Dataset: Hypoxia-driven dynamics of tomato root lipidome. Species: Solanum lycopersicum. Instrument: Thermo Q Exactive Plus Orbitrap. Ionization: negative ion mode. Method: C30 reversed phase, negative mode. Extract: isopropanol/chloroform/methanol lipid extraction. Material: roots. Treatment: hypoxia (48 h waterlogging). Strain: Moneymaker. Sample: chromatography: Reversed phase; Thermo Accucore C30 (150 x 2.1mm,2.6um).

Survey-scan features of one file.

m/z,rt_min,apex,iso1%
103.039,21.53,1.3e5,-
112.945,21.53,1.2e5,-
100.924,21.54,1.5e5,-
336.856,21.54,1.1e5,22
187.888,21.54,6.7e4,-
158.990,21.55,8.4e4,-
113.024,21.56,1.7e5,-
333.856,21.56,6.9e4,-
258.901,21.57,5.3e5,-
142.928,21.57,2.9e5,-
200.858,21.57,2.2e5,-
136.890,21.57,1.9e5,-
916.710,21.57,1.6e5,61
259.901,21.57,1.2e5,-
134.921,21.57,8.3e4,-
117.935,21.58,5.8e5,-
113.987,21.58,5.2e5,-
160.917,21.58,2.3e5,-
117.918,21.58,2.0e5,-
810.556,21.58,1.3e5,55
146.921,21.58,1.2e5,-
210.916,21.58,8.2e4,-
135.894,21.58,8.1e4,-
727.622,21.60,1.1e5,49
118.935,21.60,7.5e4,-
112.946,21.63,1.2e5,-
664.623,21.63,9.3e4,-
113.987,21.63,4.9e5,-
127.039,21.63,7.9e4,-
158.968,21.63,6.7e4,-
898.654,21.68,8.3e4,68
870.657,21.68,6.8e4,-
677.551,21.70,9.8e4,64
728.642,21.72,2.1e5,48
112.981,21.72,1.3e5,-
869.652,21.72,1.2e5,-
228.905,21.72,1.2e5,-
796.628,21.72,9.9e4,43
112.946,21.72,9.4e4,-
881.651,21.73,4.0e5,61
121.028,21.73,2.4e5,-
842.619,21.73,1.1e5,-
112.947,21.76,7.3e4,-
117.935,21.80,4.8e5,-
156.980,21.80,4.6e5,-
213.910,21.80,1.5e5,-
884.638,21.80,9.1e4,86
143.070,21.80,6.6e4,-
585.525,21.81,3.1e5,-
145.049,21.81,1.9e5,-
112.980,21.81,1.6e5,-
854.619,21.81,1.4e5,68
158.990,21.83,1.0e5,-
112.945,21.84,1.7e5,-
113.987,21.85,5.9e5,-
808.629,21.85,2.7e5,53
740.641,21.85,2.2e5,50
800.618,21.87,4.6e5,49
117.935,21.87,3.3e5,-
113.023,21.87,1.8e5,-
112.980,21.87,1.5e5,-
586.529,21.87,1.4e5,-
146.922,21.88,1.2e5,8
113.024,21.93,1.2e5,-
112.946,21.93,1.6e5,-
113.023,21.95,2.0e5,-
112.944,21.95,1.4e5,-
222.878,22.01,4.9e5,-
248.960,22.01,2.0e5,7
224.880,22.01,1.8e5,-
231.931,22.01,1.8e5,-
112.945,22.01,1.7e5,-
162.892,22.01,9.9e4,-
271.016,22.01,9.7e4,-
184.889,22.01,7.4e4,-
116.919,22.03,6.1e5,-
220.877,22.03,3.0e5,-
219.878,22.03,3.0e5,-
216.879,22.03,2.9e5,-
200.858,22.03,1.9e5,-
221.878,22.03,1.9e5,-
218.877,22.03,1.6e5,-
190.888,22.03,1.1e5,-
188.887,22.03,9.6e4,-
187.888,22.03,9.0e4,-
258.901,22.04,5.2e5,-
134.893,22.04,4.4e5,-
136.890,22.04,1.3e5,-
259.901,22.04,1.2e5,-
336.856,22.04,1.2e5,-
212.849,22.04,9.0e4,-
333.856,22.04,8.6e4,-
334.855,22.06,8.6e4,-
112.946,22.07,1.1e5,-
330.857,22.07,6.8e4,17
113.987,22.08,4.8e5,-
895.667,22.09,1.0e5,62
113.987,22.10,5.5e5,-
112.980,22.11,1.5e5,-
826.633,22.12,8.3e4,56
113.023,22.13,1.9e5,-
585.525,22.15,5.3e5,45
117.918,22.15,1.7e5,-
158.990,22.15,1.0e5,-
694.636,22.17,2.2e5,48
112.946,22.17,1.5e5,-
294.950,22.17,7.0e4,-
112.980,22.19,1.4e5,-
145.049,22.20,2.1e5,-
261.914,22.20,9.4e4,-
142.928,22.22,3.0e5,-
113.023,22.22,1.9e5,-
117.935,22.23,6.2e5,-
145.922,22.23,6.1e5,-
133.922,22.23,3.2e5,11
160.917,22.23,2.3e5,-
114.933,22.23,2.3e5,-
117.918,22.23,2.0e5,-
213.910,22.23,1.8e5,-
131.914,22.23,1.4e5,9
130.928,22.23,1.3e5,-
668.620,22.23,9.9e4,49
112.981,22.24,1.3e5,-
724.646,22.25,4.2e5,46
838.629,22.25,2.8e5,51
792.634,22.25,1.9e5,47
113.023,22.25,1.7e5,-
210.916,22.25,9.1e4,-
133.922,22.28,1.6e5,-
113.987,22.31,3.0e5,-
138.018,22.31,1.1e5,-
112.980,22.34,6.7e4,-
146.922,22.34,1.2e5,-
112.980,22.34,7.5e4,-
113.987,22.38,2.1e5,-
860.661,22.39,8.5e4,-
898.699,22.41,7.3e4,81
113.023,22.42,8.4e4,-
884.671,22.44,1.7e5,-
883.667,22.45,3.1e5,-
100.932,22.48,1.5e5,-
113.987,22.49,2.3e5,-
116.927,22.51,5.0e5,-
100.932,22.53,2.3e5,-
146.922,22.54,1.2e5,-
112.946,22.54,7.8e4,-
113.023,22.56,1.3e5,-
138.018,22.57,1.1e5,-
116.919,22.59,4.6e5,-
113.987,22.59,4.5e5,-
712.646,22.59,3.9e5,52
780.634,22.61,1.1e5,58
637.557,22.61,7.8e4,51
158.990,22.61,7.4e4,-
585.525,22.65,1.0e5,-
112.980,22.66,1.2e5,-
134.893,22.67,3.1e5,-
112.987,22.67,1.4e5,-
112.988,22.68,1.9e5,-
434.372,22.68,1.6e5,20
147.920,22.68,8.9e4,-
571.509,22.68,8.5e4,-
113.988,22.69,5.6e5,-
112.945,22.69,1.8e5,-
138.018,22.69,1.4e5,-
134.920,22.69,8.3e4,-
792.634,22.72,2.9e5,51
113.024,22.72,1.3e5,-
189.920,22.74,2.5e5,-
838.623,22.74,2.2e5,61
131.914,22.74,1.5e5,-
113.925,22.75,4.0e5,-
121.028,22.75,2.4e5,-
130.928,22.75,1.7e5,-
871.666,22.75,1.4e5,56
145.930,22.75,1.1e5,-
726.653,22.75,9.4e4,-
134.921,22.75,9.1e4,-
133.922,22.76,3.3e5,-
113.023,22.76,2.1e5,-
657.583,22.76,7.2e4,54
112.980,22.77,1.5e5,-
845.651,22.80,8.6e4,62
433.369,22.82,4.6e5,-
197.962,22.82,7.6e4,-
248.960,22.84,2.1e5,-
218.877,22.84,1.1e5,-
117.927,22.85,5.7e5,-
258.901,22.85,5.0e5,-
134.893,22.85,3.9e5,-
142.928,22.85,3.3e5,-
160.973,22.85,3.0e5,-
160.917,22.85,2.6e5,-
101.932,22.85,2.5e5,-
213.910,22.85,2.3e5,-
113.023,22.85,2.1e5,-
220.877,22.85,2.0e5,-
259.901,22.85,1.3e5,-
224.880,22.85,1.2e5,-
160.978,22.85,1.0e5,-
336.856,22.85,9.1e4,-
294.950,22.85,8.6e4,-
334.855,22.85,8.1e4,-
330.857,22.85,7.3e4,-
214.909,22.85,7.1e4,-
156.980,22.87,5.0e5,5
117.918,22.87,2.5e5,-
200.858,22.87,1.5e5,-
210.916,22.87,1.1e5,-
190.888,22.87,8.7e4,-
222.878,22.88,2.8e5,-
114.988,22.88,1.1e5,-
221.878,22.88,1.1e5,-
158.968,22.88,7.3e4,-
114.933,22.89,2.4e5,-
219.878,22.89,1.9e5,-
112.980,22.89,1.9e5,-
118.935,22.89,8.5e4,-
162.892,22.89,8.2e4,-
118.923,22.90,2.5e5,-
216.879,22.90,1.7e5,-
271.016,22.91,1.3e5,-
136.890,22.91,1.2e5,-
814.633,22.91,1.1e5,55
112.946,22.93,1.6e5,-
112.990,22.93,7.4e4,-
822.644,22.94,5.5e5,54
158.990,22.94,9.8e4,-
868.634,22.96,2.8e5,65
112.945,22.96,1.6e5,-
113.022,22.96,1.4e5,-
679.567,22.97,2.2e5,48
231.931,22.97,1.5e5,-
145.049,22.98,2.0e5,-
928.701,22.98,1.8e5,59
763.604,23.00,8.6e4,61
599.541,23.01,3.0e5,43
113.023,23.02,1.4e5,-
663.573,23.02,7.9e4,43
146.922,23.04,1.4e5,-
145.049,23.08,1.9e5,-
112.946,23.14,6.8e4,-
860.661,23.15,8.3e4,-
859.658,23.17,3.4e5,-
112.945,23.17,7.2e4,-
840.647,23.18,9.8e4,48
983.732,23.18,6.9e4,73
112.946,23.19,8.2e4,-
112.980,23.19,8.1e4,-
116.920,23.26,2.6e5,-
117.935,23.26,2.4e5,-
116.919,23.29,3.7e5,-
113.023,23.29,1.9e5,-
726.662,23.29,1.5e5,51
755.656,23.30,2.0e5,53
133.922,23.30,1.8e5,-
852.648,23.30,1.4e5,49
112.945,23.31,1.6e5,-
138.018,23.31,1.4e5,-
112.980,23.33,1.5e5,-
113.987,23.36,5.4e5,-
117.918,23.36,1.6e5,-
112.989,23.36,7.8e4,-
220.877,23.37,1.8e5,-
112.987,23.37,1.7e5,-
112.980,23.37,1.6e5,-
218.877,23.37,9.6e4,-
222.878,23.38,2.6e5,-
216.879,23.38,1.7e5,-
224.880,23.38,1.0e5,-
197.962,23.38,8.3e4,-
663.572,23.39,4.9e5,54
117.927,23.39,4.8e5,8
258.901,23.39,3.0e5,-
113.925,23.39,2.9e5,-
117.918,23.39,1.9e5,-
248.960,23.39,1.8e5,-
101.932,23.39,1.7e5,8
112.981,23.39,1.4e5,-
130.928,23.39,1.2e5,-
336.856,23.39,9.5e4,-
162.892,23.39,8.3e4,-
259.901,23.39,8.2e4,-
294.950,23.39,8.0e4,-
190.888,23.39,7.8e4,-
117.935,23.40,5.2e5,-
599.541,23.40,2.4e5,51
114.933,23.40,1.9e5,-
112.946,23.40,1.8e5,-
118.923,23.40,1.8e5,-
213.910,23.40,1.7e5,-
113.987,23.40,5.9e5,-
133.922,23.40,2.6e5,10
142.928,23.40,2.5e5,-
189.920,23.40,2.3e5,-
160.917,23.40,2.0e5,-
112.988,23.40,1.8e5,-
131.914,23.40,1.1e5,-
738.662,23.40,1.0e5,49
210.916,23.40,9.4e4,-
113.022,23.40,7.4e4,-
145.922,23.42,5.5e5,10
156.980,23.42,4.4e5,-
219.878,23.42,1.7e5,-
112.981,23.42,1.5e5,-
200.858,23.42,1.2e5,-
221.878,23.42,1.2e5,-
917.705,23.42,1.1e5,-
118.925,23.42,1.1e5,-
160.973,23.42,2.3e5,-
113.023,23.42,1.8e5,-
112.980,23.42,1.6e5,-
271.016,23.42,1.0e5,-
145.930,23.42,9.3e4,-
916.701,23.45,1.9e5,-
231.931,23.46,1.8e5,-
146.922,23.46,1.3e5,-
103.039,23.48,1.3e5,-
145.049,23.49,2.1e5,-
113.987,23.51,5.1e5,-
842.655,23.51,1.7e5,-
112.981,23.51,1.4e5,-
136.890,23.53,9.3e4,-
117.935,23.54,3.6e5,-
134.893,23.54,3.0e5,-
112.945,23.54,1.6e5,-
112.980,23.54,1.5e5,-
146.922,23.55,1.1e5,-
212.849,23.55,7.5e4,-
815.692,23.60,7.8e4,-
113.023,23.61,1.7e5,-
768.672,23.61,1.1e5,60
121.028,23.62,2.0e5,-
882.650,23.62,6.7e4,64
113.024,23.64,1.5e5,-
138.018,23.64,1.5e5,-
433.369,23.66,3.7e5,31
160.978,23.66,9.7e4,-
726.662,23.66,9.2e4,47
137.023,23.66,9.0e4,-
113.988,23.67,4.6e5,-
117.935,23.67,4.3e5,-
271.016,23.67,9.9e4,-
113.023,23.69,1.7e5,-
112.945,23.69,1.2e5,-
248.960,23.70,1.7e5,-
112.946,23.70,1.5e5,-
294.950,23.70,8.1e4,-
845.651,23.70,6.9e4,53
113.023,23.78,1.1e5,-
738.662,23.78,1.9e5,54
871.667,23.80,5.7e5,61
113.023,23.81,1.1e5,-
113.023,23.87,1.2e5,-
100.932,23.89,3.5e5,-
112.980,23.90,1.1e5,-
121.028,23.91,1.7e5,-
146.922,23.91,1.5e5,-
112.981,23.91,8.2e4,-
828.649,23.92,5.6e5,53
116.919,23.93,4.4e5,-
663.572,23.97,7.4e4,-
113.022,23.98,1.9e5,-
158.990,23.98,1.2e5,-
885.682,23.98,9.0e4,-
942.717,24.00,1.5e5,72
190.888,24.00,9.6e4,-
197.962,24.01,1.5e5,-
134.920,24.03,6.8e4,-
189.920,24.04,2.3e5,-
160.917,24.04,2.3e5,-
271.016,24.04,2.3e5,-
112.980,24.04,2.0e5,-
112.945,24.04,1.9e5,-
228.905,24.04,1.8e5,-
112.987,24.04,1.8e5,-
280.898,24.04,1.1e5,-
334.855,24.04,9.9e4,-
342.855,24.04,6.7e4,-
290.866,24.05,8.6e4,-
260.916,24.05,7.8e4,-
156.980,24.08,4.5e5,-
113.987,24.08,6.1e5,-
213.910,24.08,2.4e5,-
114.933,24.08,2.2e5,-
118.925,24.08,1.5e5,-
114.988,24.08,1.3e5,-
145.930,24.08,1.0e5,-
180.972,24.08,9.9e4,-
147.920,24.08,9.0e4,-
142.928,24.10,2.8e5,-
103.039,24.10,1.3e5,-
131.914,24.11,1.2e5,-
113.022,24.11,1.1e5,-
117.935,24.12,5.8e5,-
433.369,24.12,4.5e5,34
248.960,24.12,4.3e5,-
222.878,24.12,2.8e5,-
112.988,24.12,1.8e5,-
294.950,24.12,1.6e5,15
